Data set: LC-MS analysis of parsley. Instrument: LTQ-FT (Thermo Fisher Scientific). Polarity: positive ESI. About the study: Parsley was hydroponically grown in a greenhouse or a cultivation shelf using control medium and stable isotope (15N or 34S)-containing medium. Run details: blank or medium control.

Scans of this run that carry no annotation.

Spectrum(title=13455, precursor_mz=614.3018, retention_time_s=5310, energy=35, data=[(222.895, 120), (229.037, 174), (353.211, 210), (355.177, 105), (369.245, 134), (374.900, 142), (382.470, 261), (425.350, 122), (465.433, 88), (526.731, 217), (542.931, 192), (553.462, 272), (554.549, 167), (555.410, 196), (567.608, 186), (568.827, 113), (572.914, 110), (577.379, 118), (581.797, 157), (595.519, 775), (596.433, 999), (597.427, 411)])

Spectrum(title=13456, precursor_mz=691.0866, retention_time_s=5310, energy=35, data=[(336.255, 166), (376.046, 235), (438.222, 225), (454.915, 213), (519.781, 153), (549.458, 500), (568.240, 168), (609.670, 221), (619.503, 253), (629.944, 272), (634.518, 401), (645.109, 155), (654.187, 283), (655.037, 160), (661.065, 201), (663.481, 170), (667.825, 410), (669.045, 187), (672.400, 999), (673.476, 400), (674.188, 181), (687.605, 227)])

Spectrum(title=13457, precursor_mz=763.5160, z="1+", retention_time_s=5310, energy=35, data=[(403.363, 87), (433.410, 250), (483.488, 94), (551.542, 74), (567.658, 134), (589.785, 91), (592.677, 155), (598.527, 78), (600.039, 232), (659.430, 110), (660.814, 91), (662.889, 128), (699.098, 115), (705.968, 219), (717.463, 147), (720.014, 90), (722.881, 106), (728.111, 267), (731.288, 236), (741.659, 143), (743.694, 121), (745.307, 999)])

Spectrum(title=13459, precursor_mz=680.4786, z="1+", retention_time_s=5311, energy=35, data=[(337.198, 245), (403.901, 217), (413.142, 89), (477.357, 94), (533.128, 100), (537.573, 194), (549.745, 99), (566.519, 176), (574.589, 91), (577.421, 88), (605.458, 84), (608.396, 101), (615.810, 98), (620.672, 263), (621.432, 255), (634.269, 221), (639.375, 97), (644.746, 158), (645.391, 126), (661.859, 703), (662.660, 999), (667.948, 97)])

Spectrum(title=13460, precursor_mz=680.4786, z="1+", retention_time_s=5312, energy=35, data=[(279.224, 107), (353.370, 88), (395.282, 89), (441.141, 97), (509.261, 81), (518.945, 123), (521.498, 106), (547.556, 107), (551.638, 132), (585.664, 174), (593.092, 125), (619.094, 79), (621.504, 415), (635.039, 84), (637.373, 98), (638.336, 125), (639.805, 103), (644.555, 100), (645.520, 85), (649.714, 98), (663.162, 999), (663.985, 107)])

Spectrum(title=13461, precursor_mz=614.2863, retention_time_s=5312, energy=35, data=[(307.094, 163), (309.149, 140), (313.992, 189), (321.257, 158), (365.380, 147), (367.266, 161), (369.336, 359), (464.911, 161), (483.534, 263), (489.599, 180), (540.610, 155), (556.366, 253), (564.831, 200), (567.436, 171), (568.578, 206), (569.982, 280), (578.277, 150), (579.737, 153), (581.459, 203), (583.416, 144), (595.329, 597), (596.476, 999)])

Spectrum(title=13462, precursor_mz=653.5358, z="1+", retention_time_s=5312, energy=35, data=[(265.308, 41), (323.229, 30), (389.318, 36), (401.419, 41), (403.393, 20), (451.473, 28), (469.304, 24), (607.326, 25), (616.807, 32), (627.833, 21), (635.058, 113), (635.717, 999), (636.751, 26), (644.467, 26)])

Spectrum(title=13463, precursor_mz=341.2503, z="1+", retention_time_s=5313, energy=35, data=[(109.065, 32), (123.054, 33), (249.242, 24), (283.000, 24), (301.110, 31), (307.289, 67), (315.306, 22), (325.313, 999), (334.164, 21)])

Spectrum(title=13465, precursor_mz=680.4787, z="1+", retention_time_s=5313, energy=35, data=[(376.699, 238), (479.285, 138), (487.674, 213), (522.604, 163), (545.228, 240), (592.815, 244), (593.573, 202), (606.365, 214), (619.641, 130), (620.587, 269), (621.638, 184), (623.435, 171), (636.285, 331), (636.932, 151), (637.602, 201), (644.047, 141), (648.734, 137), (652.989, 220), (661.932, 718), (662.687, 999), (663.627, 227), (672.447, 235)])

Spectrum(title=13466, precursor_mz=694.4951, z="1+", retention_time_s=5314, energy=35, data=[(607.460, 88), (663.450, 999)])

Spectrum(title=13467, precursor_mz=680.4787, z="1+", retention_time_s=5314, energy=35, data=[(279.272, 95), (290.982, 87), (364.867, 92), (425.362, 87), (431.387, 173), (469.443, 114), (479.556, 76), (483.223, 80), (519.323, 110), (523.417, 167), (531.561, 70), (551.561, 81), (594.023, 127), (595.533, 104), (621.478, 136), (623.458, 96), (624.949, 76), (625.667, 93), (645.167, 71), (653.544, 100), (662.728, 128), (663.570, 999)])

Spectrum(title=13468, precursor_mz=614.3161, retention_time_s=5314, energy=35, data=[(267.147, 170), (289.318, 288), (327.406, 147), (331.196, 186), (346.835, 157), (399.466, 214), (493.294, 153), (509.377, 231), (513.009, 160), (514.326, 197), (546.161, 199), (554.977, 180), (555.920, 267), (565.365, 305), (568.154, 746), (569.169, 433), (578.569, 157), (582.548, 165), (594.706, 196), (595.877, 999), (596.539, 546), (597.418, 248)])
